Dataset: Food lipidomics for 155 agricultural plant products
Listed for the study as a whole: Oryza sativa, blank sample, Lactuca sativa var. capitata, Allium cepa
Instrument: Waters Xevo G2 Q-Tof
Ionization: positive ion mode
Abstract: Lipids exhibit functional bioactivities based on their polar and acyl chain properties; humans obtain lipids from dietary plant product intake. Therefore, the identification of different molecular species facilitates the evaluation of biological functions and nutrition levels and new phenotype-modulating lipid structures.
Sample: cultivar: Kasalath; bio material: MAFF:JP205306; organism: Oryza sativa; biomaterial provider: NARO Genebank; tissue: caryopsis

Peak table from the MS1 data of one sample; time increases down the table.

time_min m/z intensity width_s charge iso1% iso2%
2.47 211.096 7.0e2 16 - - -
2.47 243.122 6.7e2 15 - - -
2.48 193.137 1.2e3 2 - - -
2.48 267.146 7.9e2 2 - - -
2.48 195.102 7.6e2 2 - - -
2.48 288.185 6.6e2 2 - - -
2.48 171.099 8.6e2 2 - - -
2.48 274.166 8.5e2 3 - - -
2.48 550.386 6.1e2 3 1 45 -
2.49 251.163 6.0e2 2 - - -
2.49 130.158 6.8e2 2 - - -
2.50 227.199 8.0e2 8 - - -
2.50 183.140 6.4e2 2 - - -
2.50 392.289 6.3e2 4 - - -
2.50 331.289 6.2e2 3 - - -
2.50 223.096 6.1e2 2 - - -
2.50 185.119 1.1e3 7 - - -
2.50 253.143 1.0e3 16 - - -
2.50 139.051 6.7e2 2 - - -
2.50 253.182 6.2e2 6 - - -
2.51 181.120 6.3e2 3 - - -
2.51 412.389 6.1e2 5 - - -
2.51 137.096 1.1e3 2 - - -
2.51 288.174 9.0e2 8 - - -
2.51 153.089 8.7e2 2 - - -
2.52 129.102 1.3e3 11 - - -
2.52 223.128 1.2e3 2 - - -
2.52 377.312 8.2e2 2 - - -
2.52 256.265 8.1e2 3 - - -
2.52 125.096 6.7e2 3 - - -
2.52 293.173 6.0e2 9 - - -
2.52 143.071 5.9e2 2 - - -
2.52 239.133 8.9e2 5 - - -
2.52 113.060 6.5e2 6 - - -
2.52 285.171 6.0e2 3 - - -
2.53 257.139 7.8e2 4 - - -
2.53 193.149 7.3e2 4 - - -
2.53 171.107 6.6e2 1 - - -
2.53 225.111 1.1e3 3 - - -
2.53 244.154 1.1e3 2 - - -
2.53 241.145 1.0e3 5 - - -
2.53 213.151 9.6e2 13 - - -
2.53 199.170 9.0e2 10 - - -
2.53 139.056 7.9e2 3 - - -
2.53 169.119 7.1e2 5 - - -
2.54 187.101 7.6e2 4 - - -
2.55 155.107 1.2e3 7 - - -
2.55 337.290 1.1e3 5 - - -
2.55 260.147 1.1e3 5 1 25 -
2.55 237.153 9.2e2 5 - - -
2.55 197.157 7.9e2 4 - - -
2.55 151.095 7.6e2 3 - - -
2.55 262.162 6.7e2 8 - - -
2.56 376.316 1.1e3 7 - - -
2.56 212.205 7.5e2 3 - - -
2.58 337.295 1.4e3 5 - - -
2.58 146.981 8.4e2 14 - - -
2.58 274.161 8.2e2 7 - - -
2.58 269.173 6.9e2 5 - - -
2.58 115.080 6.7e2 4 - - -
2.59 276.153 6.8e2 4 - - -
2.60 283.152 9.0e2 6 - - -
2.60 179.105 6.7e2 2 - - -
2.60 538.395 1.4e3 4 - - -
2.60 171.144 1.1e3 3 - - -
2.60 594.417 9.2e2 3 - - -
2.60 153.091 9.0e2 22 - - -
2.60 311.294 8.7e2 5 1 27 -
2.60 181.086 7.5e2 3 - - -
2.60 217.116 6.9e2 5 - - -
2.60 598.522 5.9e2 3 - - -
2.61 241.103 6.1e2 6 - - -
2.61 255.157 1.1e3 10 - - -
2.61 157.087 1.1e3 15 - - -
2.61 225.189 7.2e2 6 - - -
2.61 225.117 7.1e2 4 - - -
2.62 271.275 1.4e3 10 - - -
2.62 225.109 9.1e2 5 - - -
2.62 115.076 8.0e2 7 - - -
2.62 241.140 6.2e2 4 - - -
2.63 185.081 1.2e3 3 - - -
2.63 195.135 1.1e3 7 - - -
2.63 243.124 7.5e2 9 - - -
2.63 269.142 7.0e2 4 - - -
2.64 197.117 1.2e3 7 - - -
2.64 253.180 9.0e2 5 - - -
2.64 276.143 7.9e2 2 - - -
2.64 227.204 7.8e2 5 - - -
2.64 101.059 6.5e2 7 - - -
2.64 274.166 6.4e2 9 - - -
2.65 304.256 6.6e2 9 - - -
2.65 129.106 5.9e2 3 - - -
2.66 391.289 1.4e3 11 1 24 -
2.66 205.084 1.2e3 8 - - -
2.66 303.285 8.3e2 6 - - -
2.66 267.161 5.8e2 4 - - -
2.67 205.089 1.4e3 6 - - -
2.67 280.161 7.3e2 4 - - -
2.67 181.119 6.9e2 4 - - -
2.67 566.385 5.9e2 5 - - -
2.67 395.250 1.1e3 3 - - -
2.68 358.308 7.8e2 2 - - -
2.68 223.131 6.5e2 3 - - -
2.68 171.149 1.3e3 7 - - -
2.68 245.136 1.0e3 1 - - -
2.68 193.126 8.1e2 1 - - -
2.69 270.281 1.3e3 3 - - -
2.69 272.154 6.8e2 1 - - -
2.69 167.107 1.1e3 6 - - -
2.69 253.143 9.6e2 2 - - -
2.69 213.152 9.1e2 6 - - -
2.69 253.184 7.9e2 1 - - -
2.70 391.282 1.3e3 2 - - -
2.70 129.100 1.2e3 4 - - -
2.70 109.101 7.2e2 6 - - -
2.70 353.337 7.1e2 3 - - -
2.70 225.194 7.0e2 2 - - -
2.70 251.124 9.1e2 1 - - -
2.70 121.123 8.7e2 21 - - -
2.70 384.349 6.5e2 3 - - -
2.71 185.118 1.0e3 7 - - -
2.71 246.170 8.7e2 20 - - -
2.71 139.076 7.1e2 3 - - -
2.71 272.144 6.7e2 2 - - -
2.71 187.096 6.9e2 1 - - -
2.71 276.146 6.7e2 1 - - -
2.71 318.190 6.2e2 1 - - -
2.71 229.110 5.9e2 3 - - -
2.71 119.088 1.1e3 4 - - -
2.71 185.079 8.1e2 2 - - -
2.71 227.190 6.3e2 2 - - -
2.72 213.110 1.5e3 6 - - -
2.72 262.161 6.6e2 4 - - -
2.72 227.157 5.9e2 2 - - -
2.72 213.116 8.5e2 7 - - -
2.72 127.074 7.6e2 3 - - -
2.72 244.152 6.8e2 1 - - -
2.72 101.060 6.0e2 5 - - -
2.73 229.145 1.3e3 8 - - -
2.73 157.087 1.3e3 5 - - -
2.73 338.342 1.1e3 2 - - -
2.73 274.162 8.1e2 2 - - -
2.73 199.170 7.9e2 2 - - -
2.73 269.171 7.4e2 4 - - -
2.73 318.195 6.1e2 1 - - -
2.73 237.185 6.0e2 6 - - -
2.73 271.275 1.2e3 7 - - -
2.73 269.248 1.1e3 19 - - -
2.74 139.049 1.2e3 3 - - -
2.74 260.150 1.1e3 4 - - -
2.74 309.281 1.0e3 2 - - -
2.74 311.295 8.3e2 7 - - -
2.74 271.156 8.1e2 5 - - -
2.74 225.149 8.1e2 2 - - -
2.74 185.082 8.0e2 8 - - -
2.74 182.195 6.8e2 3 - - -
2.74 179.108 6.2e2 3 - - -
2.74 274.165 6.2e2 2 - - -
2.74 165.089 6.0e2 8 - - -
2.74 566.385 8.8e2 9 - - -
2.74 389.145 7.6e2 4 - - -
2.74 253.146 7.6e2 3 - - -
2.74 215.124 6.7e2 2 - - -
2.75 155.106 1.2e3 2 - - -
2.75 256.229 1.0e3 3 - - -
2.75 387.151 9.6e2 4 - - -
2.75 201.113 1.2e3 8 - - -
2.75 394.216 9.9e2 4 - - -
2.75 387.144 9.3e2 4 - - -
2.75 211.099 8.1e2 8 - - -
2.75 195.139 8.0e2 3 - - -
2.75 213.148 7.4e2 5 - - -
2.75 303.230 1.3e3 4 - - -
2.75 271.150 6.9e2 4 - - -
2.75 297.279 6.8e2 4 - - -
2.75 237.180 6.7e2 4 - - -
2.75 263.238 6.5e2 3 - - -
2.76 246.169 9.5e2 6 - - -
2.76 197.152 7.5e2 4 - - -
2.76 109.103 6.5e2 3 - - -
2.77 175.148 1.6e3 5 - - -
2.77 107.086 1.4e3 3 - - -
2.77 181.159 9.6e2 4 - - -
2.77 115.076 9.5e2 6 - - -
2.77 251.127 6.9e2 5 - - -
2.79 198.184 1.7e3 3 - - -
2.79 239.127 1.4e3 4 - - -
2.79 227.210 1.3e3 3 - - -
2.79 193.164 1.1e3 4 - - -
2.79 111.080 9.5e2 5 - - -
2.79 123.117 9.0e2 3 - - -
2.79 147.116 8.9e2 4 - - -
2.79 211.103 6.4e2 4 - - -
2.79 139.114 6.2e2 8 - - -
2.80 431.381 1.7e3 2 - - -
2.80 171.100 1.4e3 3 - - -
2.80 209.115 1.1e3 6 - - -
2.80 271.227 1.0e3 5 - - -
2.80 131.085 1.0e3 4 - - -
2.80 210.183 7.7e2 4 - - -
